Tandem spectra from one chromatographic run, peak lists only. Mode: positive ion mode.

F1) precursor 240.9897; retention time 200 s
VS [> 50 %] | 84.9575
S [20–50 %] | 180.9823
M [5–20 %] | 198.9971,181.9556,162.9758,152.9884,147.9536,143.0115,139.9992,137.9732,120.9808,102.9705,91.0523,79.0482
W [≤ 5 %] | 183.9701,136.9548,110.9204,105.0696,71.9467

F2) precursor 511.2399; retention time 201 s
VS [> 50 %] | 313.1784,295.1696,79.0195
M [5–20 %] | 415.2162,331.1886,314.1855,296.1725,280.1504,267.1727,266.1283,253.1199,249.1646,244.1062,243.1026,241.1275,225.0910,219.1049,201.0945,195.1177,194.1041,187.1517,187.0749,181.1066,175.0751,161.0601,157.1020,155.0850,145.1013,143.0872,141.0679,129.0696,121.1012
W [≤ 5 %] | 373.1988,355.1813,239.1088,211.1087

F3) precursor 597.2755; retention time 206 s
VS [> 50 %] | 387.1805,327.1595,309.1492,281.1538
S [20–50 %] | 519.2607,501.2480,345.1693,299.1639,267.1368,231.1023,191.0704,145.0652
M [5–20 %] | 528.5003,520.2629,502.2509,388.1830,369.1691,328.1623,310.1508,291.1412,283.1741,282.1565,263.1443,255.1022,253.1644,241.0867,239.1438,235.1476,213.0903,187.0747,185.0969,163.1122,163.0759,149.0977,97.0650,79.0205

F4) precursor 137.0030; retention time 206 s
VS [> 50 %] | 95.0091,86.9925
S [20–50 %] | 116.0042,104.0144,95.9994
M [5–20 %] | 118.9981,99.0101,96.9993,95.1097,94.9834,87.9914,87.9283,86.0021,79.0173,78.9773,77.9876,77.9396
W [≤ 5 %] | 109.9879,95.9507,78.0436

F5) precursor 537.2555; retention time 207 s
VS [> 50 %] | 327.1603,309.1485,281.1567,191.0707
S [20–50 %] | 145.0639
M [5–20 %] | 519.2648,459.2299,387.1762,345.1695,328.1610,310.1524,299.1655,282.1586,267.1400,264.1432,263.1422,255.1026,239.1470,239.1030,236.1559,231.1080,227.1073,221.1380,215.1040,213.0899,192.0720,187.0775,185.1042,183.1180,163.0755,149.0927,137.0625,131.0874,119.0863,117.0701,79.0205

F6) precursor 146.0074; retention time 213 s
VS [> 50 %] | 95.9997,95.0092
S [20–50 %] | 136.9165,116.0058,104.0122,86.9932
M [5–20 %] | 142.9971,135.9295,132.9269,124.9895,116.9799,116.1100,115.9730,113.0192,97.0030,87.9262,86.9616,86.0031,81.9352,79.0187,76.9974
W [≤ 5 %] | 102.9323

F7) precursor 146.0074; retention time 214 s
VS [> 50 %] | 104.0157,96.0000,95.0097,86.9932
S [20–50 %] | 86.0016,77.9881
M [5–20 %] | 139.9978,139.9257,134.9205,125.0113,123.9650,116.9075,110.0832,106.9846,100.9412,99.0061,98.9531,97.8931,92.9462,90.9498,88.9079,87.9304,86.9751,86.0284,82.9270,76.9989,73.9366,72.9373
W [≤ 5 %] | 78.9889

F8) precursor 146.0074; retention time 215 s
VS [> 50 %] | 104.0148,95.0100,86.9927
S [20–50 %] | 116.0060,97.0066,95.9984
M [5–20 %] | 138.9776,136.9170,134.9801,134.9198,125.9636,117.9102,117.8405,111.9531,108.9611,108.0129,106.9152,100.9433,98.0038,95.0997,91.9272,88.9051,87.9186,86.9659,86.0023,78.0117,77.9873
W [≤ 5 %] | 135.9173,104.1405,94.9843

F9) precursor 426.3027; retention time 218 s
VS [> 50 %] | 120.0447
S [20–50 %] | 107.0879,95.0868,93.0683,81.0696
M [5–20 %] | 394.2389,258.1124,154.9856,150.0557,145.1037,143.0958,141.0791,138.0552,137.1318,135.1137,132.0462,129.0698,105.0680,97.0663,91.0542,82.0710,79.0525
W [≤ 5 %] | 360.1914,299.1362,295.1462,242.0748,118.9479,109.0692,95.0544

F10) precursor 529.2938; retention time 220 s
VS [> 50 %] | 105.0338
S [20–50 %] | 392.2232
M [5–20 %] | 410.2332,393.2236,374.2119,336.1597,318.1527,306.1518,294.1501,292.1339,271.1707,253.1617,242.1200,197.0963,185.1007,173.0971,151.1123,133.1020,121.0648,109.1013
W [≤ 5 %] | 272.1810,266.1181,211.1122,123.1190,95.0493,81.0705

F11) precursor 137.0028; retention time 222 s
VS [> 50 %] | 95.9984,95.0094,86.9920
S [20–50 %] | 104.0144,77.9871
M [5–20 %] | 120.9672,110.0193,102.9531,96.9898,88.0704,86.0028,74.0128
W [≤ 5 %] | 107.9896,107.0034,92.9887

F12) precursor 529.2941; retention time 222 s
VS [> 50 %] | 105.0328
S [20–50 %] | 392.2186
M [5–20 %] | 393.2359,374.2108,350.1783,334.1794,322.1747,319.1602,313.2030,294.1479,292.1326,266.1184,253.1594,242.1121,227.1459,201.1278,199.1093,196.0870,189.0914,188.9707,173.0966,171.1150,151.1135,148.0764,123.1170,121.0667,105.0686,81.0721,79.0486
W [≤ 5 %] | 411.2412,410.2266,271.1655,269.0924,238.1409,218.0205,133.1046

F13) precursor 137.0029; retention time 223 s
VS [> 50 %] | 104.0144,95.9992,95.0084,86.9925
M [5–20 %] | 125.0103,116.0091,107.0030,87.9912,86.0039,79.0170,77.9855,76.9976
W [≤ 5 %] | 120.9632

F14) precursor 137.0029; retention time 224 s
VS [> 50 %] | 95.9984,95.0097,86.9931
S [20–50 %] | 116.0055,104.0146,86.0028,77.9875
M [5–20 %] | 125.0108,97.0060,87.9978,87.9259,76.9976
W [≤ 5 %] | 105.0036,97.9979,95.0616,85.9886,77.9715,74.0119

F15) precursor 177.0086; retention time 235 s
VS [> 50 %] | 95.0094
S [20–50 %] | 104.0147,96.0069,86.0034
M [5–20 %] | 147.0049,146.0106,126.0092,125.0130,118.0009,117.0038,116.0061,106.0115,105.0120,86.9953,77.9856
W [≤ 5 %] | 118.9917,97.9950

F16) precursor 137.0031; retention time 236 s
VS [> 50 %] | 104.0131,95.9986,95.0104,86.9920
M [5–20 %] | 105.0145,96.9980,86.0037,77.9894
W [≤ 5 %] | 89.0175,76.9964

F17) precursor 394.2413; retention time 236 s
VS [> 50 %] | 204.0664
S [20–50 %] | 258.1152,122.0604
M [5–20 %] | 394.2445,272.1322,219.0862,218.0781,216.0699,205.0693,176.0692,162.0586,134.9756,105.0674,93.0708,91.0539
W [≤ 5 %] | 338.1806,180.9801,119.0629

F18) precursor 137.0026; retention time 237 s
VS [> 50 %] | 95.9998,95.0080,86.9933
S [20–50 %] | 104.0120,86.0030,77.9873
M [5–20 %] | 134.9811,120.9630,120.0008,116.0076,97.0023,87.9902,87.9321,86.9244,77.9684,76.9972,74.9752
W [≤ 5 %] | 121.9814

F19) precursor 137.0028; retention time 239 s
VS [> 50 %] | 95.9973,95.0105,86.9925
S [20–50 %] | 104.0141,86.0011,77.9885
M [5–20 %] | 125.0104,116.0088,105.0073,101.0743,99.0069,97.0037,90.0028,88.0009,86.0826,85.9510,80.0140,79.0042,78.0464,74.9358,72.9419
W [≤ 5 %] | 87.9293

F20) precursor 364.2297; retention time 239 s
VS [> 50 %] | 228.1023
S [20–50 %] | 364.2275,188.0757,186.0566,174.0550
M [5–20 %] | 308.1604,229.1054,210.0915,158.0559,121.1069
W [≤ 5 %] | 171.0647

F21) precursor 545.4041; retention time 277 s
VS [> 50 %] | 545.4044
W [≤ 5 %] | 542.4191,537.9260,528.4769,505.0138,473.5751,467.1965,369.3511,343.1904,335.1358,321.1301,313.1811,304.2650,302.6885,270.9545,229.2001,204.1759,189.1680,186.0287,151.9450,147.0649,145.0994,140.0966,138.9499,138.1383,135.1211,134.0977,133.1001,131.0864,123.1167,121.0290,119.0873,118.0849,109.1028,93.0723,79.0516

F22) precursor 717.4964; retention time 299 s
VS [> 50 %] | 699.4882,322.3475
S [20–50 %] | 700.4899,323.3499
M [5–20 %] | 701.5167,681.4750,437.3749,414.1852,333.1294,324.3608,304.1461,294.3185,276.1210,275.1156,131.0489
W [≤ 5 %] | 682.4816,322.2882,233.1028

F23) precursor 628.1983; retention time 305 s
VS [> 50 %] | 355.0715,299.0623,285.0095,225.0437
S [20–50 %] | 371.1021,356.0734,223.0654,167.0545,91.0563,73.0447
M [5–20 %] | 445.1281,429.0915,373.0831,372.1031,359.0304,300.0586,297.0791,286.0124,283.0269,281.0526,268.9805,266.9973,227.0451,226.0447,225.0083,224.0595,168.0584,149.0427,92.0612
W [≤ 5 %] | 361.0262,282.0515,109.0734

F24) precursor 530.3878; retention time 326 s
VS [> 50 %] | 530.3864,282.3164
S [20–50 %] | 298.3123
M [5–20 %] | 410.3257,299.3134,283.3199

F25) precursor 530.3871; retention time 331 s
VS [> 50 %] | 530.3864,298.3095
S [20–50 %] | 410.3257,282.3181
M [5–20 %] | 299.3152,233.0806,172.0594,161.0635,133.0645,131.0494,91.0541,71.0121
W [≤ 5 %] | 512.3697,282.2896,147.0441,143.0534,115.0574,105.0733

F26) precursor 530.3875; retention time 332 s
VS [> 50 %] | 530.3863,298.3103
S [20–50 %] | 410.3235,115.0552
M [5–20 %] | 411.3395,397.7890,375.7285,375.3197,319.0604,299.3065,297.0639,283.3195,282.3148,280.3050,243.0872,238.1038,211.0204,202.9914,193.1112,186.0752,181.0136,171.0262,170.9406,162.9923,161.0611,158.0465,143.0421,141.0723,133.0666,109.0255,105.0714,105.0306,102.0562,97.1044,72.0886,71.0026

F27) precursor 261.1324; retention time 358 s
VS [> 50 %] | 261.1319
M [5–20 %] | 251.9133,210.8854,194.0099,170.9978,152.9860,116.9736,110.9617
W [≤ 5 %] | 233.8996,228.8895,220.1274,218.1207,214.9507,193.8832,193.0811,174.9493,172.9610,171.9978,156.9647,154.9151,139.9230,134.9766,133.9766,133.1070,133.0556,132.0543,131.0819,128.0619,122.0604,115.9654,105.0705,105.0429,92.9496,92.9113,74.9360

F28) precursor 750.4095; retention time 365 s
VS [> 50 %] | 709.3840
S [20–50 %] | 711.3821,710.3867
M [5–20 %] | 693.3563
W [≤ 5 %] | 695.3537,694.3541

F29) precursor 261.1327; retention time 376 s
VS [> 50 %] | 261.1316
M [5–20 %] | 245.1503,238.8740,228.8932,204.1079,194.0095,182.0293,170.9947,170.9615,156.9615,152.9882,133.0643,131.0386
W [≤ 5 %] | 251.9204,233.8980,220.8696,210.8535,205.9922,193.9902,190.9931,188.9983,180.9986,177.0748,164.9406,161.0991,158.9989,151.0737,137.1363,122.9218,116.9725,116.0631,110.9588,103.0529,102.9424,92.9472,79.0219

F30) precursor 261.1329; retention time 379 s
VS [> 50 %] | 261.1305
M [5–20 %] | 246.9113,230.8773,220.8732,194.0085,184.0556,176.0024,162.9765,152.9857,148.0824,135.0067,133.0972,116.9689,105.0718,93.0747
W [≤ 5 %] | 249.8897,243.8956,234.1884,233.8993,228.8891,204.0304,188.1185,179.1018,172.9615,170.9933,164.9415,164.1093,156.9653,154.9682,120.9459,117.0671,115.9611,115.0518,107.0737

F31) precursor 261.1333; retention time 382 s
VS [> 50 %] | 261.1307
M [5–20 %] | 251.9134,170.9955,161.0972,156.9659,152.9485,79.0220,74.9393
W [≤ 5 %] | 245.1592,238.8750,230.8633,226.9019,220.8643,219.1288,217.9049,215.8900,206.1101,204.1028,199.0621,194.0157,192.9629,189.0104,186.1425,182.9392,173.9491,172.9596,160.1167,158.9247,158.1005,140.9534,138.9498,135.0048,132.9898,105.0720,93.9554,92.9505

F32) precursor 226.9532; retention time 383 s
VS [> 50 %] | 90.9758
S [20–50 %] | 119.9757
M [5–20 %] | 174.9501,160.9771,145.0822,143.9575,141.9846,128.1383,118.9658,116.9702

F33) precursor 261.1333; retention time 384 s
VS [> 50 %] | 194.0115,170.9980,154.9503,137.0642
S [20–50 %] | 238.8789,238.0013,230.8756,223.0344,218.9616,214.9892,212.8940,189.0941,189.0085,180.9941,165.1164,161.0951,148.0739,143.0060,142.9529,138.1026,133.9763,133.9225,133.0638,119.0864,104.0652,93.9557,93.0687,92.9475
M [5–20 %] | 244.0522,192.9443,176.0034,173.0838,162.9383,123.0455,120.9617,79.0213

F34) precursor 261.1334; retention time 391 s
VS [> 50 %] | 261.1297
S [20–50 %] | 170.9984
M [5–20 %] | 219.1305,212.0173,194.0144,192.9640,192.8743,161.0962,152.9810,146.1044,145.0446,133.9728,133.0647,119.0825,105.0393,91.0561,91.0434,90.0240,79.0202
W [≤ 5 %] | 245.1578,235.0328,213.0074,203.1603,179.1002,176.0140,172.9586,156.9651,154.9501,146.0750,121.0656

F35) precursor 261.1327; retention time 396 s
VS [> 50 %] | 261.1311
M [5–20 %] | 189.0060,170.9946,152.9852
W [≤ 5 %] | 256.0114,247.2785,246.8993,243.8981,233.0014,228.9006,220.8793,217.0738,210.8828,206.1210,204.0098,203.9798,200.9590,194.0144,186.9559,182.9495,175.9976,171.9940,166.9504,164.9447,164.1097,154.9479,149.0623,135.0049,133.0987,131.0862,119.0715,109.0542,91.0540,86.0665,79.0532

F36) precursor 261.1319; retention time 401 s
VS [> 50 %] | 261.1304
M [5–20 %] | 194.0101,170.9942,150.9734,147.0846,104.0573,95.0492,92.9492
W [≤ 5 %] | 256.8883,246.9056,244.1408,238.8787,237.9690,233.9018,220.8692,204.1061,204.0124,190.9853,189.0868,182.9395,178.9894,170.9601,169.9167,165.0705,163.1189,155.9546,151.0973,145.0482,132.9180,124.9378,118.0789,116.9704

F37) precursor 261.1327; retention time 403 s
VS [> 50 %] | 261.1324
M [5–20 %] | 188.9994,159.0811,152.9838,139.0746,131.0496,115.9591,79.0199
W [≤ 5 %] | 246.0742,229.1174,212.0140,210.9646,200.1433,192.9865,192.8727,190.9870,189.0773,180.9565,179.1079,176.0674,170.9863,156.9819,154.0690,152.1274,149.0615,137.1333,130.9680,128.0641,124.9388,122.9387,121.0663,119.0842,118.9446,115.0524,109.0519,96.0793

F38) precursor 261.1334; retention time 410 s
VS [> 50 %] | 261.1320
M [5–20 %] | 238.8770,233.9135,228.9004,204.1132,194.0125,190.9929,179.0002,154.9494,148.0960,139.9255,121.8812,121.0651
W [≤ 5 %] | 220.8225,204.0128,199.2197,192.8732,189.0026,180.9906,176.0702,175.9973,172.9784,169.0758,163.9910,157.1537,152.0566,146.0705,145.0628,143.0888,131.0527,130.0781,128.0610,115.9644,105.0323,81.0690,74.9384

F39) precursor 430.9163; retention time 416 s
VS [> 50 %] | 226.9491,158.9634,90.9742
M [5–20 %] | 392.2065,391.1650,372.1720,357.2176,347.2120,345.0264,324.8985,313.0255,311.2930,296.0847,295.1375,244.9710,233.0290,215.0685,193.0047,159.9689,153.0902,150.1258,123.0809
W [≤ 5 %] | 159.1812

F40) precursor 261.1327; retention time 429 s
VS [> 50 %] | 261.1323
M [5–20 %] | 210.8848,194.0142,189.0060,107.0512
W [≤ 5 %] | 256.8913,247.9077,246.8989,245.1487,239.8784,233.8999,228.8970,220.8736,214.9853,204.0296,189.0934,184.9402,173.0988,172.9593,170.9991,165.0947,152.9867,152.9476,139.9223,133.1024,133.0695,128.0614,116.9781,107.9668,105.0739,97.0892,91.0551

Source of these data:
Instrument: Maxis II HD Bruker q-TOF
Study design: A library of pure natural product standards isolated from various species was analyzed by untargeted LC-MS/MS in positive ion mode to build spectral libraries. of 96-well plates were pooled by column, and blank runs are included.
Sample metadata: run type: standard
Title: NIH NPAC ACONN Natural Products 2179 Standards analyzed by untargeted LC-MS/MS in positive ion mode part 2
